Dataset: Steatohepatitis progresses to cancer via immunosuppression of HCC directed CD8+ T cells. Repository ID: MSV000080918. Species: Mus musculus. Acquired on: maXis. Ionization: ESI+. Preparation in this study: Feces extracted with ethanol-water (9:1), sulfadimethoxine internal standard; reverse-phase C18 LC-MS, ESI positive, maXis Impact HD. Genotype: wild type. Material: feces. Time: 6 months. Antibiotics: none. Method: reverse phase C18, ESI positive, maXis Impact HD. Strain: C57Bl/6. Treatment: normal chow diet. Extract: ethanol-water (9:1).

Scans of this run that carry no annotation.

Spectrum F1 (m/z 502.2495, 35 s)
strong (>30%): 132.102
medium (5-30%): 86.097 133.104 145.049 163.060 209.101 502.251
weak (<5%): 91.039 188.117 291.068

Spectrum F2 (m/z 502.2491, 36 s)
strong (>30%): 132.102 163.059
medium (5-30%): 86.097 133.105 145.049 209.100 291.068 502.251
weak (<5%): 91.041 137.044

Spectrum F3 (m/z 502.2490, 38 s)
strong (>30%): 132.102 163.059
medium (5-30%): 86.098 133.105 137.045 188.113 209.102 502.249
weak (<5%): 127.040 145.048

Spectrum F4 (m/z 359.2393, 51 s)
strong (>30%): 359.239
medium (5-30%): 86.098 116.070 129.104 147.113 158.088 173.091 175.115 187.107 357.180

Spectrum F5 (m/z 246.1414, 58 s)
strong (>30%): 86.097 120.078 129.101 147.111 175.113 246.139
medium (5-30%): 84.045 84.082 132.068 228.124

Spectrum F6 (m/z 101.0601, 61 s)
strong (>30%): 101.060
medium (5-30%): 83.049

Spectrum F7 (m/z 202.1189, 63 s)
strong (>30%): 86.097 175.119 202.118
medium (5-30%): 88.040 110.027 141.101 166.083 172.107 176.124 179.111

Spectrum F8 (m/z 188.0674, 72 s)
strong (>30%): 188.069
medium (5-30%): 84.046 86.099 120.080 129.099 132.102 143.118 147.113 175.120 179.115

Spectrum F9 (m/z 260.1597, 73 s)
strong (>30%): 132.102 197.127 242.149 243.132 260.158
medium (5-30%): 86.096 129.064 147.111 185.129 187.143

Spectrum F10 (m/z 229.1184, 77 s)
strong (>30%): 147.111 229.116
medium (5-30%): 86.099 98.023 110.069 121.081 141.102 145.097 155.086 193.099

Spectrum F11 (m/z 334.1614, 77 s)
strong (>30%): 86.098 136.075 172.069 173.127 201.123
medium (5-30%): 104.053 129.104 150.057 293.126 332.176

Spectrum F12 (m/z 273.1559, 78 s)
strong (>30%): 86.098 127.085 129.102 147.113 159.027 175.117 176.114 264.149 265.149
medium (5-30%): 201.134

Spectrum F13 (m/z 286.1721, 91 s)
strong (>30%): 131.081 153.040
medium (5-30%): 116.073 130.086 133.049 159.077 169.098 187.107 244.166 286.174

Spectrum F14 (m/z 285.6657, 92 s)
strong (>30%): 153.040
medium (5-30%): 131.082 133.049 141.103 159.077 169.097 187.105 207.129 244.165 284.160

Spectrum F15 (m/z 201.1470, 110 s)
strong (>30%): 86.097 175.119 201.147
medium (5-30%): 116.073 129.099 130.100 132.100 158.092 199.181
weak (<5%): 156.115

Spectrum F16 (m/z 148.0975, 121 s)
strong (>30%): 148.099
medium (5-30%): 113.058 140.082
weak (<5%): 84.082 98.036 114.064 125.081 126.066 126.098 141.083

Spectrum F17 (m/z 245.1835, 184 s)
strong (>30%): 86.096 245.182
medium (5-30%): 163.150 191.141 209.151 227.162
weak (<5%): 84.081 164.149 199.182 227.128

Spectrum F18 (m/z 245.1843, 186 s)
strong (>30%): 86.098 245.183
medium (5-30%): 132.102 163.146 199.177 209.153 227.169
weak (<5%): 87.099 227.128 228.163

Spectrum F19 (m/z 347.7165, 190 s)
strong (>30%): 86.097 132.102 251.150
medium (5-30%): 110.072 178.128 203.143 223.156 233.143 247.154 282.167

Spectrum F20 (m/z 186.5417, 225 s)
strong (>30%): 174.026
medium (5-30%): 118.067 137.029 156.018 163.119 165.022 166.029 175.028 181.033 181.063

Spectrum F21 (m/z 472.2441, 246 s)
strong (>30%): 180.101 347.161 472.243
medium (5-30%): 120.079 129.102 199.183 229.154 303.168 469.313 470.225

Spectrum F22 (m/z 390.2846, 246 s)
strong (>30%): 104.071 390.282
medium (5-30%): 116.071 124.083 133.088 173.125 204.157 253.081 276.177 355.259

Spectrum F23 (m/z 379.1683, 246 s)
strong (>30%): 202.122 379.169
medium (5-30%): 174.091 188.108 203.127 216.136 217.146
weak (<5%): 201.113 218.145

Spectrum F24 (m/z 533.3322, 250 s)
strong (>30%): 257.185
medium (5-30%): 136.076 258.189 533.331
weak (<5%): 129.102 160.131 249.157 277.152

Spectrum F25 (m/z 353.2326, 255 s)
strong (>30%): 353.235
medium (5-30%): 86.099 101.059 128.067 185.095 308.140 317.211 333.199 335.223 351.211

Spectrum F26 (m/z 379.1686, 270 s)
strong (>30%): 202.122 379.170
medium (5-30%): 130.048 174.091 188.104 201.113 203.125 216.137 217.143 363.304

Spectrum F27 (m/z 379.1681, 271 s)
strong (>30%): 202.123 216.138
medium (5-30%): 162.060 172.077 173.081 174.092 201.115 203.124 217.144 379.168

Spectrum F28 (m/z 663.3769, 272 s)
strong (>30%): 86.098 120.083 129.101 130.051 147.077 200.136 201.122 660.042 660.396 661.333

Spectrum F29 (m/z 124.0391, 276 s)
strong (>30%): 124.039
weak (<5%): 81.070

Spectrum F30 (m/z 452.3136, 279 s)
strong (>30%): 452.311
medium (5-30%): 156.076 406.302 450.280
weak (<5%): 110.071 133.088 147.056 307.173 407.308 450.254

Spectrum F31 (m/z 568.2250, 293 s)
strong (>30%): 411.220 429.234 527.199 545.210
medium (5-30%): 393.210 412.223 447.240 448.245 528.205 546.211

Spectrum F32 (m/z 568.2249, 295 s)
strong (>30%): 411.222 447.241 527.197 545.209
medium (5-30%): 393.211 412.224 429.226 509.191 546.209 547.206

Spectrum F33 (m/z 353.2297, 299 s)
strong (>30%): 353.227
medium (5-30%): 97.068 159.117 171.114 213.162 270.192 319.199 322.185 351.214 351.257

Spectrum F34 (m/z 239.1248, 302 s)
strong (>30%): 239.122
medium (5-30%): 99.082 130.087 142.978 151.074 156.077 160.091 203.148 207.037
weak (<5%): 153.071

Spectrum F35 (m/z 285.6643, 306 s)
strong (>30%): 206.114 215.118 224.124 233.130 242.137 260.145 263.150 272.157 274.157
medium (5-30%): 251.137

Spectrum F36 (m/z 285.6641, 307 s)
strong (>30%): 215.121 224.125 233.134 242.137 251.142 260.149 263.145 272.155
medium (5-30%): 274.158 283.162

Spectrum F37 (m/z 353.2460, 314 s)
strong (>30%): 245.159 353.243
medium (5-30%): 119.081 155.084 225.161 235.146 246.156 271.168 335.234 351.213

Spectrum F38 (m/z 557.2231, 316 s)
strong (>30%): 557.221
medium (5-30%): 195.065 281.099 299.110 367.135 385.146 453.166
weak (<5%): 454.174 471.188 555.310

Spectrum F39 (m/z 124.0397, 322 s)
strong (>30%): 124.040
weak (<5%): 91.028

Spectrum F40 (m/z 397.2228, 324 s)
strong (>30%): 221.079 239.092 313.164 379.299 395.234 395.323
medium (5-30%): 277.146 295.146 361.287 395.283

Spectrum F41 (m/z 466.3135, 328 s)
strong (>30%): 427.249 466.319
medium (5-30%): 187.149 221.131 232.149 428.245 431.319 446.265 454.806 464.298

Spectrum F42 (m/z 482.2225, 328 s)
strong (>30%): 480.342
medium (5-30%): 156.075 176.069 187.150 221.080 293.128 330.102 414.156 479.300 480.302

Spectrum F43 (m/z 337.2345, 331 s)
strong (>30%): 337.234
medium (5-30%): 177.054 183.115 303.199 321.206 335.188
weak (<5%): 142.080 149.063 303.147 315.171

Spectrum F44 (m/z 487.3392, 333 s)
strong (>30%): 131.080 172.118 173.130 185.132 187.147 425.304 453.331 469.323 485.307 487.336

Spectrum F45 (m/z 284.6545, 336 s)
strong (>30%): 223.115 232.127 241.129 253.134 262.134 271.152
medium (5-30%): 149.007 193.114 201.168 214.110

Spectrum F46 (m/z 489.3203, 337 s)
strong (>30%): 148.060 159.114 175.146 189.161 201.159 425.304 453.305 469.302 487.293 487.317

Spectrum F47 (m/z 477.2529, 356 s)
strong (>30%): 449.256 450.261 457.298
medium (5-30%): 123.119 229.138 413.240 431.250 432.254 449.302 477.248

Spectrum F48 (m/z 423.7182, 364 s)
strong (>30%): 305.017 412.210 412.716
medium (5-30%): 183.025 249.026 323.021 363.250 407.328 413.276 421.217

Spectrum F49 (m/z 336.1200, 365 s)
strong (>30%): 336.120
weak (<5%): 109.102 145.070 198.992 275.202 295.167 304.171 305.196 315.732 317.384

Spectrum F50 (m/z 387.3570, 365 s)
strong (>30%): 352.322 369.352 387.362
medium (5-30%): 145.097 159.114 337.251 355.262 362.690 370.353 373.270

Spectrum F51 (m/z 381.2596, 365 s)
strong (>30%): 379.244 381.259
medium (5-30%): 129.103 260.112 361.280 362.198 362.294 363.304 379.117 379.287

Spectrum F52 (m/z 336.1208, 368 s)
strong (>30%): 336.122
weak (<5%): 119.097 142.989 177.164 232.153 233.142 236.156 275.063 279.140 286.163

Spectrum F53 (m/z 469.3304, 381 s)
strong (>30%): 469.327
medium (5-30%): 130.052 148.062 173.129 187.148 189.161 191.178 203.180 325.268 437.303

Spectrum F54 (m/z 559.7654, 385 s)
strong (>30%): 548.259 548.757
medium (5-30%): 127.039 201.164 451.085 539.243 549.249 549.778 550.760 557.357

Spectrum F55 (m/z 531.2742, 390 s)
strong (>30%): 119.086
medium (5-30%): 120.089 133.065 263.127 397.199 531.274
weak (<5%): 135.080 415.211

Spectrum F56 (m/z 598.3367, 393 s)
strong (>30%): 162.054 208.060 355.262
medium (5-30%): 190.051 209.064 335.252 356.263 557.304 598.341
weak (<5%): 208.022

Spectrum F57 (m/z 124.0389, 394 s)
strong (>30%): 124.039
medium (5-30%): 123.055 124.080

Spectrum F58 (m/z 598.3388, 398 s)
strong (>30%): 162.055 190.048 208.060
medium (5-30%): 145.102 151.114 167.081 209.063 325.038 355.262 356.264

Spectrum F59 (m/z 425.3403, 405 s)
strong (>30%): 159.115 249.188 368.300 407.333 423.286 423.319 425.337
medium (5-30%): 163.150 189.161 408.333

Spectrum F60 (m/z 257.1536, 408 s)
strong (>30%): 225.132 234.137 246.149
medium (5-30%): 107.087 157.069 164.084 170.078 191.102 207.124 235.132

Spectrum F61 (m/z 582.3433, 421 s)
strong (>30%): 146.059 192.065 355.265
medium (5-30%): 147.065 174.054 193.067 356.263 373.274 564.333 582.336

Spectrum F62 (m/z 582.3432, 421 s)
strong (>30%): 146.059 192.065 355.263
medium (5-30%): 174.057 184.073 356.266 373.270 582.337
weak (<5%): 147.063 564.330

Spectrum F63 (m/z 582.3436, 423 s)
strong (>30%): 146.058 174.055 192.065 355.262
medium (5-30%): 147.111 193.065 356.267 561.317 564.343 582.352

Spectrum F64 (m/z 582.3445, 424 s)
strong (>30%): 192.065
medium (5-30%): 146.059 174.056 193.068 337.249 355.262 356.266 497.290 515.309 561.321

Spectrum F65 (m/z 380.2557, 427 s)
strong (>30%): 378.299 380.255
medium (5-30%): 97.049 158.101 229.068 277.009 301.181 361.260 364.330 378.243

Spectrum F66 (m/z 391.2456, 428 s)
strong (>30%): 391.246
weak (<5%): 175.784 217.144 251.197 337.265 361.215 365.787 374.232 389.232 389.320

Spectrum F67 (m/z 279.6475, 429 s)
strong (>30%): 124.999 184.072 240.101
medium (5-30%): 104.103 118.920 136.931 216.978 241.102 258.036 270.144

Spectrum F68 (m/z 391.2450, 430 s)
strong (>30%): 391.248
medium (5-30%): 95.084 346.276 355.278 371.223 389.232 389.298
weak (<5%): 179.071 356.286 359.210

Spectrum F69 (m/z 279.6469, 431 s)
strong (>30%): 95.087 109.106 135.123 145.103 149.014 180.955 184.069 208.885 240.097 255.120

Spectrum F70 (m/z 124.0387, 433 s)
strong (>30%): 124.039
weak (<5%): 78.035

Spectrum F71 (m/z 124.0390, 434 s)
strong (>30%): 124.040
medium (5-30%): 123.059 123.092 124.087
weak (<5%): 123.118 124.064

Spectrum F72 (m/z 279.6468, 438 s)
strong (>30%): 86.099 104.107 136.929 158.038 162.948 184.073 240.096
medium (5-30%): 167.039 172.955 180.957

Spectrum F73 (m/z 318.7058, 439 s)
strong (>30%): 239.157 295.166 307.200 307.697
medium (5-30%): 81.072 109.102 147.116 286.685 294.147 308.210

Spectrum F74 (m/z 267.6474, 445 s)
strong (>30%): 184.074 240.097
medium (5-30%): 124.999 136.937 152.037 162.946 190.961 219.980 254.989 255.152

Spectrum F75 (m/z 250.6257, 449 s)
strong (>30%): 118.921 136.930 148.124 154.939 172.951
medium (5-30%): 105.046 148.086 148.886 160.048 162.950

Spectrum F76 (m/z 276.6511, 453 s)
strong (>30%): 95.087 97.098 127.054 135.118 158.037 167.047 184.071 264.113 273.976 275.122

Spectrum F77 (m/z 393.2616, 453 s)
strong (>30%): 393.260
medium (5-30%): 116.047 391.253 391.337
weak (<5%): 150.021 162.131 184.073 219.167 231.083 321.244

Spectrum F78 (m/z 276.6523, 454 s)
strong (>30%): 81.069 123.114 167.044 180.959 184.075 195.069 237.996 240.101 246.118 266.130

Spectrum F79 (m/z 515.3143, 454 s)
strong (>30%): 104.108 459.249 515.315
medium (5-30%): 86.097 146.981 313.273 460.252 478.329
weak (<5%): 184.073 485.775

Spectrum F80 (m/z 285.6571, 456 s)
strong (>30%): 104.106 112.993 118.920 131.002 172.952 184.073 268.301 276.796 277.151
medium (5-30%): 268.148

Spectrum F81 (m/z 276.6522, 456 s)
strong (>30%): 104.107 113.061 123.118 135.071 156.039 184.075 240.096 245.140 255.145 261.223

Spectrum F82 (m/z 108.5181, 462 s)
strong (>30%): 98.513
medium (5-30%): 86.025 87.003 89.508 96.010 108.514
weak (<5%): 100.326

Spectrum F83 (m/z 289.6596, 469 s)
strong (>30%): 124.996 184.076 188.923 240.096 256.002 260.140
medium (5-30%): 121.100 206.923 252.950 272.991

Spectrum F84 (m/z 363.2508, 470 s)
strong (>30%): 363.251
medium (5-30%): 361.235
weak (<5%): 140.983 161.134 177.065 220.066 305.244 312.249 324.217 343.654

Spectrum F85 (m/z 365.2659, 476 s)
strong (>30%): 365.266
medium (5-30%): 363.250

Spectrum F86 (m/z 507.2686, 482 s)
strong (>30%): 104.107 184.073 507.271
medium (5-30%): 125.000 195.002 492.343
weak (<5%): 86.098 313.275 339.288 365.308

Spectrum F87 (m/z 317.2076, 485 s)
strong (>30%): 317.210
medium (5-30%): 109.104 136.930 177.007 184.077 204.859 228.131 234.144 259.129 306.922

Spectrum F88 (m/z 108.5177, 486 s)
strong (>30%): 87.005 98.015
medium (5-30%): 90.948 96.015 101.013

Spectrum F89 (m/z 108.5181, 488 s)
strong (>30%): 77.003 77.996 87.007 96.007

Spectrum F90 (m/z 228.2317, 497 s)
strong (>30%): 228.231
weak (<5%): 88.077 124.086 140.002 144.959 163.963 172.167 187.977 213.977 221.903

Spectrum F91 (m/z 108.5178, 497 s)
strong (>30%): 87.004 96.010
medium (5-30%): 77.980 86.009 86.114 98.016 104.033

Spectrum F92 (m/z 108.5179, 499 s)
strong (>30%): 77.002 77.999 86.993 87.005 96.010 98.014 106.014
medium (5-30%): 100.009

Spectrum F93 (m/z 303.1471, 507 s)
strong (>30%): 292.193 292.695
medium (5-30%): 88.042 281.183 283.143 289.689 291.164 292.139 299.674 301.131

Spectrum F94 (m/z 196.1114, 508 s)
strong (>30%): 93.072 131.003 149.011 167.022 196.112
medium (5-30%): 95.086 98.975 131.066 155.979 161.087

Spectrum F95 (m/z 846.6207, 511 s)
strong (>30%): 546.354
medium (5-30%): 104.107 341.307 487.279 488.282 547.356
weak (<5%): 146.979 548.292 548.359

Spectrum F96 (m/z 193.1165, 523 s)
strong (>30%): 131.002 135.042 149.013 164.983 193.120
medium (5-30%): 112.993 150.012 166.989 184.114 185.009

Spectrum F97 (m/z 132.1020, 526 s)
strong (>30%): 86.098 132.099
medium (5-30%): 88.008 110.017 113.966 118.025 120.028 121.974
weak (<5%): 100.988 115.964

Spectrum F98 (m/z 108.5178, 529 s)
strong (>30%): 86.964 87.001 95.013 96.011 99.076
medium (5-30%): 90.944 99.949 100.944

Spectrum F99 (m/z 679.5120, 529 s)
strong (>30%): 351.249
medium (5-30%): 348.243 352.253 512.377 512.873
weak (<5%): 348.743

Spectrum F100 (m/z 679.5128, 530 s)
strong (>30%): 351.250
medium (5-30%): 348.242 348.744 352.253 512.374 512.875
weak (<5%): 311.188
